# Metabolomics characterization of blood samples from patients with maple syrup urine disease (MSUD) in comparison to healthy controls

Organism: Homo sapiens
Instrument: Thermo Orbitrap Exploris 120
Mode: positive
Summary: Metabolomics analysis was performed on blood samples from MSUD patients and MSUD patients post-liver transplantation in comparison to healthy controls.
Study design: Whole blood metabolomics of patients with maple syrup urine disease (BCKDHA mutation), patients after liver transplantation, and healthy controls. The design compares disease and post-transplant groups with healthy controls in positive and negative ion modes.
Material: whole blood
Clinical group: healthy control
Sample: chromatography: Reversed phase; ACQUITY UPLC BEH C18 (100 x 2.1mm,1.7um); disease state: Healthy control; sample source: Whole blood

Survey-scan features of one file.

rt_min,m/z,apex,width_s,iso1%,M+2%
0.81,233.6422,1.6e5,2,-,-
0.81,622.0353,1.3e5,2,-,-
0.81,375.1986,1.1e5,2,-,-
0.81,263.1238,1.1e5,2,-,-
0.81,160.0969,1.1e5,4,-,-
0.82,189.1233,1.1e6,2,10,-
0.82,641.1454,1.1e6,4,30,-
0.82,245.0768,9.7e5,2,-,-
0.82,484.2766,7.7e5,2,-,-
0.82,144.1019,6.2e5,2,-,-
0.82,189.0869,6.2e5,2,-,-
0.82,242.5619,6.1e5,2,19,-
0.82,332.0910,4.1e5,2,-,-
0.82,217.1295,4.1e5,2,-,-
0.82,256.0944,3.6e5,2,-,-
0.82,452.1333,3.5e5,2,17,-
0.82,776.0841,2.8e5,4,-,-
0.82,209.0557,2.6e5,2,-,-
0.82,487.1496,2.5e5,2,-,-
0.82,178.0862,2.5e5,2,-,-
0.82,260.1064,2.5e5,2,-,-
0.82,484.1167,2.3e5,2,-,-
0.82,219.1339,2.3e5,2,-,-
0.82,160.0427,1.8e5,1,-,-
0.82,277.1759,1.7e5,2,-,-
0.82,375.5098,1.7e5,3,-,-
0.82,282.0918,1.6e5,1,-,-
0.82,156.0767,1.4e5,2,-,-
0.82,300.0842,1.4e5,3,-,-
0.82,446.2611,1.3e5,2,-,-
0.82,104.0708,1.2e5,7,-,-
0.82,77.3468,1.2e5,1,-,-
0.82,194.0481,1.2e5,1,-,-
0.82,158.1176,1.3e6,2,7,-
0.82,202.1437,1.1e6,2,-,-
0.82,192.1593,9.8e5,1,-,-
0.82,276.0830,8.8e5,2,22,-
0.82,267.0777,8.2e5,2,19,-
0.82,268.0856,6.6e5,2,25,-
0.82,205.0806,6.1e5,2,-,-
